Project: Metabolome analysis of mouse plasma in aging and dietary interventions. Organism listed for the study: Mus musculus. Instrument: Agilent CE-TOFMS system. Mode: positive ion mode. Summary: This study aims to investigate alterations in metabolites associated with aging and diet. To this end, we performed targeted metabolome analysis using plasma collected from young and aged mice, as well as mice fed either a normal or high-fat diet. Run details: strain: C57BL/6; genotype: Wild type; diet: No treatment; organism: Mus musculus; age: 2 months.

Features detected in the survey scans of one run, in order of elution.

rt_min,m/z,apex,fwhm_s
34.60,116.997,5.7e3,9
34.62,66.024,8.7e3,5
34.62,125.039,3.7e3,465
34.64,66.747,3.8e3,9
34.67,197.229,2.7e3,84
34.67,64.984,2.5e3,6
34.68,65.817,1.2e4,5
34.68,66.465,5.3e3,9
34.68,151.090,4.3e3,152
34.68,66.644,4.2e3,6
34.68,83.149,2.9e3,17
34.69,66.305,6.9e3,4
34.69,67.219,2.9e3,6
34.71,67.021,3.1e3,7
34.71,67.002,3.0e3,5
34.71,51.105,2.6e3,30
34.74,66.559,4.7e3,11
34.74,162.990,3.3e3,3
34.75,297.239,2.5e3,5
34.76,68.998,5.8e3,231
34.77,68.020,4.0e3,20
34.79,66.159,1.2e4,12
34.80,65.701,1.5e4,7
34.81,69.000,4.8e3,7
34.82,66.832,3.5e3,14
34.84,66.917,3.2e3,5
34.86,66.028,8.7e3,4
34.86,182.038,2.6e3,5
34.87,162.990,4.6e3,32
34.88,135.002,6.6e3,15
34.88,311.260,3.9e3,8
34.88,182.032,3.1e3,10
34.88,83.149,2.9e3,23
34.94,67.025,3.1e3,9
34.95,97.216,2.9e3,8
34.95,297.238,2.5e3,19
34.98,67.025,3.1e3,9
34.99,68.071,2.6e3,5
35.00,93.019,7.5e3,2008
35.06,66.319,6.5e3,7
35.06,64.018,4.6e3,256
35.09,135.002,5.6e3,37
35.11,67.030,3.1e3,4
35.11,67.219,2.9e3,7
35.11,67.238,2.8e3,7
35.17,66.676,4.3e3,6
35.17,68.021,4.2e3,11
35.17,66.822,3.6e3,4
35.18,311.254,4.8e3,37
35.20,116.986,5.1e3,14
35.21,149.007,2.4e4,8
35.25,65.709,1.5e4,4
35.25,65.967,8.9e3,9
35.25,87.081,2.5e3,38
35.26,93.092,5.2e3,1918
35.26,68.018,4.1e3,5
35.26,67.171,3.2e3,4
35.26,117.010,3.1e3,14
35.28,66.399,5.5e3,4
35.30,83.149,3.1e3,26
35.31,65.944,9.3e3,5
35.34,67.294,2.6e3,8
35.35,85.026,6.2e3,1998
35.35,66.615,4.5e3,5
35.35,413.330,3.4e3,5
35.37,297.238,2.6e3,10
35.41,51.106,2.7e3,81
35.41,67.380,2.6e3,5
35.44,84.076,2.5e3,93
35.45,65.921,1.0e4,10
35.49,487.358,3.0e3,23
35.49,67.361,2.6e3,3
35.50,68.020,4.0e3,13
35.51,116.996,5.8e3,6
35.51,162.990,4.5e3,28
35.51,385.298,2.5e3,9
35.54,66.756,3.7e3,5
35.56,66.728,3.8e3,3
35.56,165.006,2.5e3,11
35.57,151.089,3.9e3,5
35.57,267.228,2.6e3,17
35.58,66.296,6.9e3,5
35.58,151.096,4.0e3,13
35.58,182.033,3.1e3,52
35.60,68.018,4.1e3,7
35.60,67.275,2.7e3,7
35.62,162.995,4.8e3,12
35.62,179.026,2.9e3,478
35.66,66.160,1.3e4,5
35.66,97.171,6.4e3,74
35.66,74.135,2.6e3,9
35.66,297.239,2.6e3,9
35.71,385.298,2.4e3,9
35.72,66.168,1.3e4,5
35.72,66.884,3.4e3,7
35.74,487.358,2.8e3,30
35.75,67.200,3.0e3,5
35.76,66.605,4.6e3,5
35.77,425.213,6.1e3,9
35.78,66.159,1.3e4,9
35.79,66.024,8.5e3,8
35.79,66.907,3.2e3,5
35.80,66.230,8.0e3,11
35.87,65.720,1.4e4,7
35.89,66.295,7.0e3,12
35.90,182.038,3.0e3,15
35.91,66.451,5.6e3,5
35.91,116.986,4.6e3,19
35.91,97.216,2.7e3,5
35.92,68.018,3.7e3,7
35.94,385.291,2.8e3,13
35.95,66.182,1.2e4,5
35.95,66.422,5.7e3,9
35.95,182.032,3.1e3,10
35.97,65.514,2.4e4,9
35.97,66.596,4.7e3,5
35.97,87.080,2.6e3,9
35.97,64.975,2.5e3,4
35.99,66.775,3.8e3,8
36.00,83.149,3.0e3,43
36.01,66.578,4.6e3,4
36.01,67.422,2.5e3,5
36.06,311.254,4.6e3,62
36.06,162.990,4.0e3,10
36.07,66.709,3.8e3,6
36.09,67.323,2.5e3,6
36.12,197.229,2.5e3,23
36.14,67.171,3.3e3,4
36.15,66.160,1.3e4,39
36.15,68.023,4.0e3,13
36.15,182.038,2.9e3,10
36.16,66.343,6.3e3,3
36.16,84.962,3.4e3,28
36.17,135.002,7.1e3,33
36.18,65.921,9.7e3,6
36.21,66.865,3.6e3,5
36.22,66.182,1.2e4,9
36.22,65.864,1.1e4,5
36.22,66.549,4.7e3,7
36.22,267.234,2.5e3,30
36.25,65.514,2.4e4,4
36.25,65.663,1.8e4,7
36.25,65.995,9.1e3,8
36.25,66.029,8.7e3,7
36.25,66.408,5.7e3,5
36.26,66.634,4.5e3,7
36.27,267.228,2.6e3,5
36.28,66.206,9.5e3,8
36.29,67.290,2.6e3,5
36.30,68.016,4.1e3,17
36.30,67.181,3.1e3,7
36.31,67.021,3.1e3,5
36.34,167.019,2.3e4,21
36.34,65.620,2.0e4,5
36.34,65.738,1.4e4,5
36.35,65.930,9.9e3,3
36.36,135.022,2.6e3,8
36.38,66.799,3.6e3,4
36.39,385.291,2.5e3,17
36.40,153.036,1.0e4,19
36.40,182.032,3.1e3,9
36.40,97.211,2.5e3,6
36.41,65.514,2.4e4,6
36.41,151.090,4.1e3,51
36.45,65.859,1.1e4,5
36.47,66.719,4.0e3,11
36.48,116.997,4.9e3,8
36.49,66.672,3.9e3,3
36.51,149.007,2.4e4,3
36.51,65.649,1.7e4,3
36.51,66.024,8.7e3,11
36.54,51.105,2.6e3,5
36.56,66.879,3.3e3,5
36.57,66.474,5.4e3,7
36.59,269.089,1.2e4,15
36.60,66.497,5.1e3,7
36.60,67.167,3.4e3,5
36.61,162.995,3.9e3,19
36.62,66.757,3.9e3,4
36.64,65.771,1.3e4,3
36.64,425.212,6.6e3,11
36.65,66.851,3.5e3,7
36.67,83.149,2.9e3,13
36.68,66.667,3.9e3,5
36.70,116.996,6.0e3,9
36.70,162.990,4.2e3,11
36.70,311.260,3.9e3,8
36.71,67.020,3.4e3,4
36.71,68.071,2.6e3,5
36.72,487.359,3.1e3,36
36.74,151.090,3.9e3,24
36.74,66.936,3.2e3,5
36.75,65.963,9.2e3,5
36.75,155.031,6.0e3,9
36.76,65.715,1.4e4,5
36.76,97.211,2.5e3,5
36.77,68.997,5.5e3,13
36.78,66.686,4.2e3,7
36.80,87.081,2.5e3,46
36.82,116.986,5.1e3,11
